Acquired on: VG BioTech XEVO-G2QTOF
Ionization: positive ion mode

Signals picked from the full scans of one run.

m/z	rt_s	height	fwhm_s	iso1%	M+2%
156.991	461	1.3e2	6	-	-
102.012	461	1.3e2	12	-	-
1003.816	462	1.6e2	4	-	-
283.171	462	3.2e2	11	-	-
111.519	462	2.9e2	5	-	-
452.257	462	2.9e2	5	-	-
190.954	462	1.6e2	5	-	-
574.335	462	1.3e2	9	-	-
293.211	462	1.3e2	4	-	-
507.216	462	5.7e2	3	-	-
470.260	462	3.8e2	4	-	-
486.283	462	3.7e2	3	-	-
169.090	462	3.0e2	5	-	-
467.235	462	1.8e2	4	-	-
1003.565	463	1.4e2	8	-	-
514.314	463	4.5e2	6	-	-
91.503	463	1.8e2	3	-	-
449.230	464	3.3e2	2	-	-
130.005	464	2.4e2	5	-	-
281.246	464	1.7e2	6	-	-
135.082	464	1.5e2	3	-	-
505.295	464	1.5e2	2	-	-
431.220	464	1.4e2	5	-	-
130.966	464	1.4e2	9	-	-
130.007	465	3.4e2	3	-	-
188.953	465	1.4e2	8	-	-
436.257	465	3.3e2	2	-	-
447.308	465	2.1e2	5	-	-
190.957	465	1.7e2	3	-	-
143.036	465	1.5e2	4	-	-
465.321	465	1.5e2	4	-	-
266.164	465	1.3e2	5	-	-
265.155	467	3.2e2	5	-	-
530.320	467	2.2e2	4	-	-
415.226	467	4.8e2	5	-	-
91.506	467	1.4e2	4	-	-
267.174	467	6.5e2	5	-	-
112.517	467	2.8e2	5	-	-
483.240	467	1.4e2	6	-	-
525.228	468	5.5e2	4	-	-
